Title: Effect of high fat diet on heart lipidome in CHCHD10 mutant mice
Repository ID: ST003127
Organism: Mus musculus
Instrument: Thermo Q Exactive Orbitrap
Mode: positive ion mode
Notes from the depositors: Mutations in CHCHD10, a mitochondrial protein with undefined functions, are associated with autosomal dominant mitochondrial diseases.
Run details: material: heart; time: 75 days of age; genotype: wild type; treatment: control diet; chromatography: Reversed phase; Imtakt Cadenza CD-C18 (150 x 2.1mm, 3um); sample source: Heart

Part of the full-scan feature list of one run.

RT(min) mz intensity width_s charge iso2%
22.92 589.5194 4.0e5 7 - -
22.94 1068.3480 3.8e6 7 1 97
22.94 711.6289 1.8e6 7 1 -
22.94 710.6291 1.2e6 8 - -
22.94 713.6425 7.4e5 7 - -
22.94 782.6437 7.0e5 6 1 -
22.94 1004.8035 6.7e5 7 - -
22.94 730.6689 6.6e5 6 1 -
22.94 862.6924 5.9e5 8 1 -
22.94 888.7069 5.0e5 7 1 -
22.94 622.6489 4.8e5 6 - -
22.94 1030.8135 4.8e5 15 - -
22.94 784.5831 4.2e5 29 - -
22.94 676.9992 3.1e5 8 - -
22.96 736.6436 2.0e6 7 - -
22.96 762.6598 1.9e6 7 1 -
22.96 615.5342 1.3e6 8 1 -
22.96 728.6539 1.3e6 6 1 -
22.96 549.4870 1.1e6 7 1 -
22.96 784.6582 7.8e5 5 - -
22.96 653.5486 7.7e5 9 1 -
22.96 825.6733 7.6e5 7 - -
22.96 704.6546 5.9e5 5 - -
22.96 912.7622 5.4e5 7 - -
22.96 737.0571 5.0e5 23 - -
22.96 928.7718 3.3e5 5 - -
22.96 736.0598 3.3e5 15 - -
22.96 887.7514 3.3e5 14 - -
22.98 1042.8189 3.7e6 7 1 -
22.98 722.6645 3.4e6 6 1 -
22.98 687.6267 1.3e6 6 - -
22.98 578.5224 1.2e6 5 - -
22.98 838.6929 6.6e5 7 - -
22.98 892.7918 6.2e5 6 1 -
22.98 919.8142 4.2e5 7 - -
22.98 661.9505 3.9e5 21 - -
22.98 972.7696 3.1e5 6 - -
23.00 696.6493 2.5e6 6 1 -
23.00 809.4912 1.8e6 6 - -
23.00 788.6743 1.3e6 7 - -
23.00 836.7314 1.3e6 15 1 -
23.00 1187.7498 8.6e5 8 - -
23.00 786.6594 7.2e5 16 - -
23.02 537.3909 1.2e6 9 - -
23.02 871.7350 6.6e5 12 - -
23.04 563.4093 3.6e6 9 - -
23.04 353.3195 2.4e6 5 - -
23.04 453.2994 2.2e6 11 - -
23.04 465.4450 1.9e6 8 1 -
23.04 951.7359 1.4e6 9 - -
23.04 388.2560 1.2e6 7 - -
23.04 731.5754 9.3e5 11 - -
23.04 543.4915 6.3e5 9 - -
23.06 727.5655 5.2e6 8 1 -
23.06 838.6676 5.0e6 9 - -
23.06 331.1899 4.6e6 9 1 -
23.06 617.4551 4.0e6 8 1 -
23.06 685.5188 4.0e6 7 1 -
23.06 477.4450 4.0e6 8 1 -
23.06 796.7078 3.9e6 9 - -
23.06 631.4716 3.6e6 8 1 -
23.06 439.2839 2.6e6 8 1 -
23.06 463.4293 2.6e6 8 - -
23.06 657.4878 2.5e6 6 1 -
23.06 1142.3663 2.2e6 7 - -
23.06 643.4719 2.1e6 9 - -
23.06 413.2678 2.1e6 8 - -
23.06 313.2885 2.0e6 7 1 -
23.06 319.1900 2.0e6 11 - -
23.06 381.3510 1.8e6 7 - -
23.06 367.3357 1.8e6 6 - -
23.06 423.3980 9.3e5 7 - -
23.06 449.4133 8.2e5 8 - -
23.06 407.3666 7.6e5 9 - -
23.06 273.2572 7.1e5 9 - -
23.06 251.1275 5.4e5 13 - -
23.06 367.2265 3.9e5 12 - -
23.08 599.5536 4.7e6 9 - -
23.08 833.5836 4.6e6 9 - -
23.08 481.3306 4.4e6 7 1 -
23.08 575.4090 4.1e6 9 - -
23.08 545.5079 4.0e6 7 1 -
23.08 549.3935 4.0e6 7 1 -
23.08 327.3042 3.8e6 11 - -
23.08 507.3461 3.6e6 11 1 -
23.08 823.6580 3.6e6 7 1 -
23.08 796.5540 3.5e6 9 - -
23.08 495.3464 3.3e6 7 1 -
23.08 600.5573 3.2e6 8 - -
23.08 409.3824 3.1e6 9 1 -
23.08 521.3622 3.1e6 8 1 -
23.08 589.4249 3.0e6 8 - -
23.08 585.5394 3.0e6 5 1 -
23.08 395.3666 2.7e6 8 1 -
23.08 576.4123 2.7e6 8 - -
23.08 259.2418 2.4e6 7 - -
23.08 781.6124 2.2e6 8 1 -
23.08 611.5546 2.0e6 9 1 -
23.08 271.2417 2.0e6 5 - -
23.08 427.2838 1.9e6 11 - -
23.08 263.1274 1.9e6 11 - -
23.08 328.3076 1.9e6 6 - -
23.08 454.3027 1.8e6 8 - -
23.08 355.2265 1.7e6 7 - -
23.08 597.5389 1.7e6 7 - -
23.08 355.3353 1.6e6 7 - -
23.08 687.5325 1.6e6 6 - -
23.08 371.2212 1.1e6 9 - -
23.08 469.3318 8.0e5 7 - -
23.08 339.3042 7.5e5 8 - -
23.08 401.2686 6.7e5 6 - -
23.08 493.3308 5.9e5 8 - -
23.08 383.3666 4.8e5 11 - -
23.10 387.2524 4.1e6 11 - -
23.10 1143.3660 3.0e6 6 1 59
23.10 341.3198 2.7e6 9 - -
23.10 796.5690 2.1e6 9 - -
23.10 381.2418 1.7e6 6 - -
23.10 285.2572 1.5e6 6 - -
23.10 564.4126 1.5e6 7 - -
23.10 299.2730 1.4e6 9 - -
23.10 449.3042 1.3e6 8 - -
23.10 325.2881 7.2e5 9 - -
23.10 315.3042 5.9e5 7 - -
23.10 257.2261 4.2e5 11 - -
23.12 359.2212 1.2e6 6 - -
23.12 914.7797 1.2e6 15 - -
23.12 475.4294 1.0e6 9 - -
23.12 421.3824 6.5e5 11 - -
23.12 345.2054 5.8e5 11 - -
23.14 862.7474 1.6e6 14 1 -
23.14 637.6116 1.4e6 12 1 -
23.14 678.6756 1.3e6 6 - -
23.14 1018.8193 1.1e6 7 - -
23.14 590.4278 1.1e6 11 - -
23.14 615.5341 1.0e6 14 - -
23.14 950.7334 1.0e6 8 - -
23.14 660.6650 9.7e5 6 - -
23.16 788.6746 2.0e6 9 1 -
23.16 532.4108 1.2e6 27 - -
23.16 888.7645 1.1e6 11 1 -
23.16 762.6599 1.1e6 6 - -
23.16 938.7787 8.6e5 6 - -
23.16 611.5964 7.6e5 5 - -
23.18 865.7081 2.0e6 16 - -
23.18 940.7378 1.2e6 5 1 -
23.18 664.4559 1.2e6 31 - -
23.18 339.2889 1.0e6 26 - -
23.18 636.6279 9.9e5 11 - -
23.18 650.5207 8.4e5 14 - -
23.18 593.5869 6.5e5 6 - -
23.18 1187.7497 6.3e5 11 1 -
23.18 633.6368 5.6e5 7 - -
23.18 994.8202 5.5e5 7 - -
23.18 624.5066 5.5e5 12 - -
23.18 652.5366 5.4e5 18 - -
23.18 607.5648 5.4e5 9 - -
23.18 690.6472 4.8e5 7 - -
23.20 890.7220 2.2e6 12 1 -
23.20 966.7524 1.3e6 9 1 -
23.20 622.6130 8.9e5 12 - -
23.20 1189.7660 5.9e5 8 - -
23.20 732.7211 4.1e5 6 - -
23.20 637.5571 3.9e5 9 - -
23.22 604.5374 5.5e6 22 1 -
23.22 864.7051 2.0e6 14 - -
23.22 648.7374 1.3e6 7 1 -
23.22 843.7096 1.3e6 13 1 -
23.22 811.6021 9.4e5 23 - -
23.22 786.6000 9.1e5 30 1 -
23.22 838.6930 8.2e5 9 - -
23.22 782.5697 7.0e5 20 - -
23.22 549.4873 6.3e5 8 - -
23.22 754.7276 5.1e5 7 - -
23.22 597.4875 5.1e5 5 - -
23.22 915.7824 5.0e5 12 - -
23.22 736.6800 4.5e5 11 1 -
23.22 664.6311 4.3e5 7 - -
23.22 748.6792 3.9e5 6 - -
23.22 605.6054 3.3e5 6 - -
23.22 707.6747 3.1e5 5 - -
23.24 629.5494 5.4e6 20 1 13
23.24 1032.8344 3.7e6 9 1 33
23.24 710.6652 1.3e6 8 1 -
23.24 760.5842 1.2e6 39 1 -
23.24 765.5769 8.9e5 59 1 -
23.24 956.8023 8.2e5 10 1 -
23.24 807.5726 7.8e5 27 1 -
23.24 385.2732 7.1e5 9 - -
23.24 750.5591 6.1e5 26 - -
23.24 1042.7788 5.9e5 6 - -
23.24 866.7729 5.5e5 12 - -
23.24 940.7923 5.5e5 6 1 -
23.24 758.5681 5.2e5 25 - -
23.24 661.9505 4.5e5 26 - -
23.24 383.3303 4.3e5 8 - -
23.24 654.6388 4.1e5 5 - -
23.24 589.5185 3.5e5 13 - -
23.26 712.6445 1.9e6 11 1 21
23.26 835.6022 1.3e6 25 1 -
23.26 724.7166 1.2e6 10 1 -
23.26 794.6445 9.5e5 12 - -
23.26 997.8683 7.0e5 7 - -
23.26 680.6910 7.0e5 8 1 -
23.26 1023.8816 6.7e5 7 - -
23.26 802.6905 5.3e5 10 1 -
23.26 663.9486 4.7e5 23 - -
23.26 341.3048 4.1e5 20 - -
23.26 734.5679 3.8e5 23 - -
23.26 623.6161 3.5e5 7 - -
23.26 774.6962 3.4e5 5 - -
23.26 633.5297 3.2e5 12 - -
23.26 587.5398 3.1e5 19 - -
23.28 1070.8501 4.7e6 11 1 26
23.28 738.6594 2.6e6 10 1 -
23.28 838.7472 1.1e6 11 1 -
23.28 522.5608 4.5e5 7 - -
23.28 653.5482 3.6e5 12 - -
23.28 665.4599 3.3e5 19 - -
23.28 698.2546 3.2e5 30 - -
23.28 1100.8625 3.1e5 7 - -
23.30 764.6754 4.6e6 12 1 -
23.30 864.7635 1.7e6 12 1 -
23.30 338.3412 9.1e5 24 1 -
23.30 826.7632 4.9e5 7 - -
23.30 634.5406 4.7e5 20 - -
23.30 948.9664 3.5e5 10 1 -
23.32 790.6911 5.1e6 14 1 -
23.32 942.7527 3.3e6 17 1 -
23.32 916.7377 2.5e6 13 1 -
23.32 916.7948 2.2e6 11 1 -
23.32 1008.8344 2.1e6 11 1 25
23.32 1018.7832 1.8e6 12 1 -
23.32 870.6953 1.1e6 7 1 -
23.32 857.7262 1.0e6 18 - -
23.32 750.6963 9.9e5 11 1 15
23.32 1059.8503 9.9e5 18 - -
23.32 726.6594 9.1e5 14 - -
23.32 944.8216 3.4e5 6 - -
23.32 1121.9956 3.4e5 13 - -
23.32 983.8220 3.4e5 6 - -
23.32 776.7480 3.3e5 8 - -
23.34 837.5208 3.0e6 8 1 17
23.34 890.7794 2.6e6 13 1 -
23.34 920.8245 4.1e5 17 1 54
23.36 802.7638 8.5e5 12 1 -
23.36 652.6238 4.3e5 7 - -
23.36 715.6575 4.0e5 12 1 -
23.36 680.4792 3.5e5 17 - -
23.38 840.7065 4.3e6 10 1 -
23.38 724.6806 2.8e6 8 1 12
23.38 856.7238 1.8e6 16 - -
23.38 1044.7977 1.5e6 10 1 -
23.38 1046.8535 9.1e5 10 1 30
23.38 828.7778 6.3e5 11 1 -
23.38 996.8352 5.6e5 8 1 -
23.38 412.4507 4.8e5 10 - -
23.38 727.6626 4.7e5 18 - -
23.38 971.8233 4.1e5 6 - -
23.38 858.7277 3.9e5 12 - -
23.38 768.7428 3.7e5 8 - -
23.40 816.7064 6.1e6 14 1 -
23.40 698.6644 1.0e6 8 1 -
23.40 673.6481 6.5e5 10 1 -
23.40 896.7101 5.7e5 6 1 -
23.40 694.7058 4.7e5 7 1 -
23.40 942.8085 4.6e5 17 1 -
23.40 904.9405 3.4e5 6 - -
23.40 529.4395 3.3e5 37 - -
23.40 755.6523 3.1e5 11 - -
23.42 1084.8653 4.2e6 10 1 32
23.42 665.6430 2.0e6 8 1 15
23.42 691.6589 1.5e6 8 1 -
23.42 808.6595 6.6e5 8 1 -
23.42 313.2732 5.5e5 12 - -
23.42 912.7599 5.4e5 6 1 -
23.42 738.7301 5.2e5 11 1 -
23.42 1073.8638 3.9e5 19 - -
23.42 664.7320 3.5e5 10 - -
23.42 550.6280 3.3e5 26 - -
23.42 683.6733 3.2e5 7 - -
23.44 781.6481 5.2e6 7 1 22
23.44 778.6908 2.1e6 12 1 -
23.44 752.6750 1.5e6 13 1 -
23.44 647.6324 1.4e6 8 1 -
23.44 1028.8625 7.5e5 7 1 -
23.44 1022.8531 7.5e5 7 1 -
23.44 708.6849 6.7e5 10 1 -
23.44 1014.8471 6.4e5 7 1 -
23.44 660.9517 4.5e5 21 - -
23.44 551.5030 3.5e5 32 - -
23.44 784.5829 3.3e5 18 - -
23.44 1092.8933 3.0e5 6 - -
23.46 790.7629 6.0e5 10 1 -
23.46 986.8135 5.8e5 5 - -
23.46 639.6276 5.4e5 6 - -
23.46 515.4244 4.3e5 25 - -
23.46 825.6861 3.8e5 5 - -
23.46 1000.8322 3.6e5 5 - -
23.46 900.8003 3.4e5 14 - -
23.48 1020.7994 4.5e6 11 1 -
23.48 949.7244 8.4e5 8 1 -
23.48 682.6700 5.4e5 10 - -
23.48 621.6174 4.7e5 6 - -
23.48 501.4078 3.9e5 23 - -
23.50 871.7415 2.1e6 10 - -
23.50 1060.8648 1.5e6 10 1 -
23.50 1010.8521 1.4e6 12 - -
23.50 848.8049 5.0e5 6 - -
23.50 1051.9127 5.0e5 8 1 -
23.50 618.5127 5.0e5 29 - -
23.50 1052.8612 3.7e5 7 - -
23.50 738.6956 3.5e5 6 - -
23.50 1038.8464 3.2e5 16 - -
23.50 967.8148 3.2e5 25 - -
23.52 804.7069 1.2e6 13 1 -
23.52 752.7481 7.1e5 8 1 -
23.52 1025.8974 6.1e5 7 1 -
23.52 831.7243 3.4e5 16 - -
23.52 367.3355 3.2e5 12 - -
23.54 892.7911 1.4e6 12 1 -
23.54 984.8340 1.3e6 11 1 -
23.54 807.6265 9.0e5 8 1 -
23.54 767.5969 8.7e5 8 - -
23.54 708.7213 4.3e5 10 - -
23.54 982.7835 4.2e5 11 - -
23.54 563.4091 4.2e5 12 - -
23.54 664.9453 3.9e5 20 - -
23.56 781.6119 4.0e6 7 1 13
23.56 923.7733 4.0e6 8 - -
23.56 713.5494 3.9e6 10 1 20
23.56 467.3150 3.0e6 8 1 -
23.56 645.4870 3.0e6 8 1 -
23.56 577.4249 2.2e6 8 1 -
23.56 918.8082 2.0e6 10 1 -
23.56 455.3151 2.0e6 8 1 -
23.56 523.3777 1.8e6 8 1 -
23.56 739.5652 1.8e6 8 1 15
23.56 399.2525 1.7e6 10 1 -
23.56 509.3622 1.7e6 10 1 -
23.56 1046.8117 1.7e6 12 1 -
23.56 845.6797 9.9e5 7 1 -
23.56 395.3669 9.4e5 7 - -
23.56 327.3042 9.2e5 7 - -
23.56 521.3622 8.6e5 6 - -
23.56 667.6170 8.3e5 7 1 -
23.56 866.7802 8.3e5 8 - -
23.56 481.3309 8.2e5 5 - -
23.56 507.3464 7.8e5 10 - -
23.56 1011.8543 7.4e5 12 - -
23.56 685.5183 6.6e5 7 - -
23.56 387.2523 5.9e5 8 - -
23.56 439.2839 5.5e5 6 - -
23.56 614.5727 4.8e5 8 - -
23.58 936.7785 4.0e6 10 1 23
23.58 671.5023 3.2e6 10 1 18
23.58 535.3779 3.2e6 8 1 -
23.58 924.7484 3.0e6 8 1 -
23.58 603.4400 2.8e6 8 1 8
23.58 659.5022 2.4e6 7 1 -
23.58 727.5655 2.0e6 8 1 -
23.58 441.2993 1.8e6 8 1 -
23.58 901.6455 1.8e6 8 1 25
23.58 591.4405 1.7e6 7 1 -
23.58 831.6639 1.3e6 7 1 -
23.58 906.7294 1.1e6 6 - -
23.58 331.1899 8.9e5 7 - -
23.58 932.7673 8.8e5 7 1 -
23.58 373.2369 8.1e5 10 - -
23.58 575.4091 7.6e5 8 - -
23.58 1098.8802 7.5e5 13 - -
23.58 699.5337 7.3e5 8 - -
23.58 830.7217 7.3e5 16 - -
23.58 753.5802 6.3e5 6 1 -
23.58 882.8124 5.8e5 8 - -
23.58 613.5701 5.5e5 8 - -
23.58 1087.8784 5.5e5 18 - -
23.58 495.3467 5.5e5 8 - -
23.58 549.3935 5.4e5 6 - -
23.58 617.4556 5.2e5 8 - -
23.58 1080.8927 5.2e5 17 - -
23.58 736.0610 5.1e5 10 - -
23.58 631.4712 5.0e5 6 - -
23.58 263.1275 4.9e5 7 - -
23.58 396.3703 4.7e5 5 - -
23.58 453.2995 4.7e5 7 - -
23.58 477.4451 4.7e5 12 - -
23.58 427.2838 4.6e5 6 - -
23.58 545.5076 3.9e5 13 - -
23.60 766.6908 5.3e6 12 1 -
23.60 740.6751 2.9e6 13 1 8
23.60 804.7786 1.2e6 12 1 33
23.60 975.7384 1.1e6 11 1 -
23.60 643.4716 7.2e5 7 - -
23.60 768.5987 6.2e5 6 - -
23.60 1036.8644 5.7e5 13 - -
23.60 536.1654 4.1e5 8 - -
23.62 550.5915 1.6e6 8 1 -
23.62 830.7941 1.1e6 8 1 -
23.62 1037.8672 6.8e5 5 - -
